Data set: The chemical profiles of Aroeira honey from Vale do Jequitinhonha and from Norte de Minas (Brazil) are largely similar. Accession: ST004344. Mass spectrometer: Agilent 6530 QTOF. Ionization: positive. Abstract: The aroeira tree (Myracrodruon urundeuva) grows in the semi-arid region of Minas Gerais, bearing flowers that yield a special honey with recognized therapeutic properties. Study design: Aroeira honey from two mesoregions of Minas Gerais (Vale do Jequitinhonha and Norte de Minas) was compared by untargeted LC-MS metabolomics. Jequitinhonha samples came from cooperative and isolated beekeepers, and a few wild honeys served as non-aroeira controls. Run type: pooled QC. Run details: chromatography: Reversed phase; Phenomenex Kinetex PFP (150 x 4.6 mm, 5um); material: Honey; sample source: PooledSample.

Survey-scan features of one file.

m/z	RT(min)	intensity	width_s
350.124	8.15	1.2e3	2
530.207	8.15	1.2e3	6
351.076	8.16	1.1e3	4
240.943	8.16	2.7e3	122
107.075	8.16	1.7e3	5
161.062	8.16	1.7e3	6
150.127	8.16	1.6e3	5
445.796	8.17	2.0e3	67
165.055	8.17	1.3e3	6
323.111	8.17	1.3e3	5
565.271	8.18	1.4e3	4
353.304	8.18	1.3e3	16
217.105	8.18	1.1e3	9
245.099	8.20	5.1e3	13
451.170	8.20	2.1e3	5
110.072	8.20	1.1e3	7
371.168	8.21	4.3e3	5
148.076	8.21	2.1e3	5
111.045	8.21	1.6e3	9
139.113	8.21	1.3e3	3
341.266	8.21	1.1e3	21
331.130	8.21	4.0e3	12
225.110	8.21	3.5e3	8
279.133	8.21	1.5e3	3
183.098	8.21	1.3e3	8
123.079	8.21	1.3e3	3
137.966	8.21	1.1e3	4
347.125	8.22	2.2e3	6
227.125	8.22	2.1e3	4
144.102	8.22	1.2e3	24
207.102	8.22	1.1e3	5
158.060	8.23	1.6e3	4
258.111	8.23	1.3e3	8
121.101	8.23	1.2e3	5
122.056	8.23	1.1e3	9
321.144	8.24	3.8e3	8
276.123	8.24	2.7e3	9
218.065	8.24	2.5e3	5
408.162	8.24	1.1e3	3
146.060	8.25	4.6e3	6
303.135	8.25	3.2e3	8
218.067	8.25	2.3e3	6
230.097	8.25	1.5e3	4
138.963	8.26	1.5e3	12
145.084	8.26	1.3e3	12
162.055	8.26	1.2e3	6
411.112	8.26	1.2e3	9
332.116	8.26	1.8e3	8
165.066	8.26	1.7e3	4
315.157	8.26	1.4e3	8
124.039	8.26	1.2e3	6
378.120	8.27	1.6e3	6
153.054	8.27	1.5e3	5
317.185	8.27	1.5e3	3
174.075	8.27	1.4e3	5
294.135	8.27	1.1e3	4
135.045	8.28	2.2e3	6
149.060	8.28	1.5e3	16
257.188	8.28	1.4e3	3
180.068	8.28	1.3e3	3
290.111	8.29	2.0e3	5
119.073	8.29	1.5e3	5
365.108	8.29	1.2e3	4
218.118	8.29	1.1e3	5
355.187	8.30	2.7e3	4
288.121	8.30	1.1e3	8
123.099	8.31	1.2e3	6
410.136	8.32	2.7e3	3
244.942	8.32	1.7e3	21
324.164	8.32	4.1e3	12
329.171	8.32	1.5e3	28
207.112	8.32	1.1e3	6
167.032	8.34	1.3e3	13
451.174	8.35	1.1e3	5
272.185	8.36	1.4e3	4
133.064	8.36	1.1e3	6
304.129	8.37	2.8e3	4
274.107	8.37	2.1e3	4
161.060	8.37	1.9e3	16
156.079	8.37	1.4e3	5
231.120	8.37	1.3e3	20
174.077	8.37	1.2e3	5
267.121	8.37	1.8e3	6
289.120	8.37	1.3e3	5
405.166	8.37	1.1e3	6
303.139	8.38	1.3e3	11
463.172	8.39	1.8e3	8
166.958	8.39	1.1e3	24
355.186	8.40	2.5e3	5
365.105	8.40	1.6e3	5
321.129	8.41	2.4e3	5
449.194	8.41	1.3e3	9
279.135	8.42	2.5e3	6
283.175	8.42	1.7e3	5
186.145	8.42	1.1e3	6
400.150	8.43	1.4e3	4
105.070	8.43	1.6e3	9
121.028	8.44	2.4e3	12
279.158	8.44	1.6e3	29
289.095	8.44	1.4e3	5
507.267	8.44	1.2e3	6
349.096	8.44	1.1e3	7
499.144	8.45	3.3e3	4
135.046	8.45	1.8e3	5
304.120	8.46	2.0e3	4
310.128	8.46	1.5e3	9
217.104	8.46	1.5e3	17
194.117	8.46	1.3e3	11
137.060	8.47	3.1e3	3
381.145	8.47	1.9e3	12
149.059	8.47	1.7e3	8
372.174	8.47	1.6e3	3
116.071	8.47	1.4e3	4
315.154	8.48	1.5e3	7
121.100	8.48	1.2e3	9
126.949	8.48	1.1e3	28
337.143	8.48	1.1e3	8
179.070	8.48	1.2e3	12
307.175	8.49	2.3e3	4
211.089	8.49	1.6e3	4
439.151	8.49	1.5e3	4
111.045	8.49	1.4e3	25
337.135	8.50	1.5e3	4
138.964	8.50	1.1e3	13
372.168	8.50	1.1e3	3
324.146	8.51	3.3e3	7
287.111	8.51	2.1e3	5
463.169	8.51	1.8e3	7
306.134	8.51	1.2e3	9
128.048	8.51	1.2e3	7
325.120	8.52	3.5e3	4
353.119	8.52	2.2e3	3
210.113	8.53	2.4e3	4
244.941	8.53	1.6e3	18
332.128	8.53	1.3e3	6
169.076	8.53	2.3e3	4
342.157	8.53	2.2e3	6
245.101	8.53	1.4e3	7
252.121	8.53	1.1e3	3
297.032	8.54	1.6e3	11
135.081	8.54	1.3e3	7
441.800	8.54	1.2e3	43
214.086	8.54	1.1e3	4
479.166	8.55	2.0e3	5
387.162	8.55	1.1e3	6
161.108	8.57	3.3e3	4
265.024	8.57	1.7e3	61
137.964	8.57	1.6e3	5
170.996	8.57	1.3e3	20
120.953	8.57	1.1e3	18
227.079	8.58	4.4e3	5
116.056	8.58	1.6e3	3
551.229	8.58	1.5e3	4
357.114	8.58	1.1e3	10
289.120	8.59	4.3e3	5
447.134	8.59	2.5e3	4
275.050	8.59	2.2e3	12
311.102	8.59	1.6e3	4
449.188	8.59	1.6e3	5
127.054	8.59	1.5e3	5
399.124	8.59	1.2e3	8
153.139	8.59	1.2e3	6
294.995	8.59	1.1e3	4
444.186	8.59	1.1e3	4
289.050	8.59	1.1e3	4
375.155	8.59	2.3e3	5
429.168	8.59	1.7e3	4
425.143	8.59	1.5e3	4
465.187	8.60	3.4e3	5
103.054	8.60	1.8e3	10
247.107	8.61	1.4e3	4
369.151	8.61	1.2e3	4
368.158	8.61	1.1e3	4
161.061	8.61	1.1e3	2
365.135	8.62	2.0e3	5
133.065	8.62	1.4e3	7
303.142	8.62	1.1e3	5
151.076	8.62	1.1e3	7
353.121	8.63	4.5e3	6
347.124	8.63	3.2e3	14
393.297	8.63	2.0e3	9
161.060	8.64	1.3e3	11
313.121	8.64	1.2e3	8
176.070	8.64	1.1e3	5
432.187	8.64	1.1e3	9
385.155	8.64	2.4e3	5
108.080	8.64	1.5e3	9
149.057	8.65	1.8e3	12
334.108	8.65	1.6e3	24
280.146	8.65	1.6e3	4
127.038	8.65	1.4e3	16
340.167	8.65	1.3e3	3
360.107	8.65	1.1e3	11
431.182	8.66	4.3e3	7
325.135	8.66	2.2e3	6
203.080	8.66	1.4e3	4
194.118	8.66	1.4e3	9
216.981	8.66	1.4e3	9
140.958	8.66	1.2e3	12
158.153	8.66	1.2e3	10
358.268	8.66	1.1e3	4
283.111	8.66	1.1e3	17
162.055	8.67	4.8e3	5
329.172	8.67	1.6e3	19
123.099	8.67	1.2e3	20
137.060	8.67	1.1e3	4
287.107	8.68	2.7e3	5
405.164	8.68	2.4e3	5
177.092	8.68	1.9e3	4
267.119	8.68	1.3e3	4
365.103	8.68	1.2e3	5
293.152	8.68	1.2e3	3
304.125	8.69	1.4e3	4
127.074	8.69	1.2e3	26
310.128	8.69	1.1e3	11
256.107	8.70	2.3e3	5
304.129	8.70	1.3e3	5
275.146	8.70	4.9e3	7
241.100	8.70	1.1e3	9
155.155	8.71	2.1e3	5
283.108	8.72	1.2e3	7
299.106	8.72	1.1e3	4
211.087	8.73	3.3e3	4
158.061	8.73	2.1e3	4
349.138	8.73	1.9e3	6
152.981	8.73	1.4e3	14
271.108	8.74	2.8e3	4
198.077	8.74	1.2e3	3
122.968	8.75	1.1e3	18
155.154	8.75	3.5e3	14
118.917	8.75	2.2e3	4
105.034	8.75	1.8e3	3
376.100	8.75	1.6e3	8
319.131	8.75	1.4e3	13
317.116	8.77	4.3e3	5
499.142	8.77	3.2e3	5
263.138	8.77	2.2e3	7
111.044	8.77	1.2e3	14
441.801	8.77	1.2e3	20
309.067	8.77	1.2e3	3
313.120	8.77	1.1e3	10
381.141	8.78	1.8e3	10
355.070	8.78	1.6e3	4
345.041	8.78	1.5e3	3
141.959	8.78	1.4e3	17
266.129	8.79	3.5e3	5
463.175	8.79	1.3e3	3
267.128	8.79	1.2e3	3
244.942	8.80	1.8e3	37
243.092	8.80	2.3e3	7
123.117	8.80	2.3e3	4
376.197	8.80	1.4e3	4
194.121	8.80	1.4e3	4
187.133	8.80	1.2e3	5
209.115	8.81	3.3e3	7
169.123	8.81	2.3e3	4
151.112	8.81	2.3e3	6
359.134	8.81	1.2e3	3
310.145	8.82	1.6e3	7
324.141	8.82	1.1e3	4
219.112	8.82	1.1e3	4
429.168	8.83	1.8e3	7
349.094	8.83	1.2e3	4
483.106	8.83	1.1e3	3
166.121	8.83	1.1e3	4
387.146	8.84	1.7e3	6
143.047	8.84	1.7e3	5
147.983	8.84	1.7e3	6
136.075	8.85	4.9e3	5
208.990	8.85	3.4e3	6
234.032	8.85	3.1e3	5
300.978	8.85	2.8e3	6
118.981	8.85	2.7e3	6
414.270	8.85	2.2e3	10
207.033	8.85	2.0e3	4
107.049	8.85	1.6e3	4
102.506	8.85	1.2e3	5
432.187	8.85	1.1e3	5
607.110	8.86	4.9e3	4
159.042	8.86	4.7e3	5
264.980	8.86	4.5e3	5
403.071	8.86	4.4e3	4
236.985	8.86	4.1e3	6
254.952	8.86	3.8e3	5
629.092	8.86	3.0e3	4
431.067	8.86	2.8e3	4
538.138	8.86	2.2e3	3
105.039	8.86	2.1e3	5
393.298	8.86	2.1e3	11
235.025	8.86	1.9e3	7
623.076	8.86	1.8e3	4
356.084	8.86	1.6e3	3
224.999	8.86	1.5e3	6
256.950	8.86	1.4e3	6
281.023	8.86	1.3e3	4
204.010	8.86	1.2e3	3
360.108	8.86	1.2e3	5
827.114	8.86	1.2e3	4
119.049	8.86	1.2e3	9
255.113	8.86	1.1e3	9
403.029	8.86	1.1e3	3
425.052	8.86	3.8e3	4
369.082	8.86	3.6e3	3
240.941	8.86	2.9e3	206
253.030	8.86	2.8e3	6
156.033	8.86	2.7e3	5
225.033	8.86	2.5e3	6
589.195	8.86	2.5e3	4
431.178	8.86	2.2e3	2
365.107	8.86	2.2e3	5
583.133	8.86	2.0e3	4
449.075	8.86	2.0e3	6
357.113	8.86	2.0e3	5
193.017	8.86	2.0e3	6
321.096	8.86	1.9e3	7
210.961	8.86	1.7e3	3
345.149	8.86	1.6e3	8
129.102	8.86	1.6e3	12
136.051	8.86	1.4e3	6
363.078	8.86	1.3e3	2
805.134	8.86	1.3e3	4
373.183	8.87	5.1e3	5
135.044	8.87	4.2e3	7
205.031	8.87	3.8e3	5
407.137	8.87	2.5e3	5
105.043	8.87	2.3e3	6
223.001	8.87	1.9e3	8
192.995	8.87	1.6e3	3
178.086	8.87	1.5e3	6
315.155	8.87	1.4e3	22
351.098	8.87	1.4e3	6
108.056	8.87	1.3e3	6
176.039	8.87	1.3e3	4
389.169	8.87	1.2e3	8
149.054	8.87	1.2e3	4
681.222	8.87	1.1e3	5
148.990	8.87	1.1e3	6
329.171	8.88	1.9e3	7
333.144	8.88	1.6e3	4
222.016	8.88	1.4e3	5
207.030	8.88	1.3e3	12
263.024	8.88	1.1e3	8
513.158	8.89	2.3e3	6
175.122	8.89	1.8e3	3
315.157	8.89	1.5e3	8
441.297	8.89	1.4e3	10
329.108	8.89	1.1e3	10
238.980	8.90	2.9e3	8
143.073	8.90	1.5e3	6
170.071	8.90	1.4e3	6
355.130	8.90	1.3e3	4
353.302	8.90	1.2e3	20
195.092	8.91	3.0e3	5
455.153	8.91	1.6e3	6
115.055	8.91	1.3e3	5
353.300	8.91	1.3e3	7
239.118	8.91	1.1e3	5
242.117	8.91	1.4e3	3
127.040	8.91	1.2e3	8
216.979	8.91	1.1e3	10
130.065	8.92	4.3e3	5
267.120	8.92	3.3e3	5
107.073	8.92	2.9e3	43
151.074	8.92	1.7e3	6
117.069	8.92	1.4e3	5
240.975	8.92	1.1e3	10
299.104	8.93	2.7e3	4
359.131	8.93	1.9e3	8
257.133	8.94	1.1e3	7
327.202	8.95	2.7e3	4
133.065	8.95	2.0e3	3
450.244	8.96	1.4e3	3
344.228	8.97	1.4e3	3
105.040	8.97	1.3e3	6
117.057	8.97	4.2e3	6
104.050	8.97	2.3e3	5
351.134	8.97	1.7e3	6
140.959	8.97	1.1e3	6
128.049	8.98	3.8e3	4
409.154	8.98	1.2e3	5
279.047	8.98	1.1e3	4
130.029	8.98	1.1e3	11
451.214	8.99	4.4e3	3
107.085	8.99	4.2e3	4
195.157	8.99	2.5e3	4
263.075	8.99	2.1e3	5
461.243	8.99	1.7e3	3
303.104	8.99	1.6e3	5
218.119	8.99	1.4e3	9
261.038	8.99	1.3e3	3
325.072	8.99	1.3e3	3
153.128	9.00	4.6e3	5
257.124	9.00	2.8e3	3
109.100	9.00	2.1e3	7
435.236	9.00	1.5e3	3
264.125	9.00	1.3e3	11
247.096	9.00	1.2e3	4
321.030	9.00	1.1e3	5
239.126	9.01	3.2e3	4
209.084	9.01	1.9e3	5
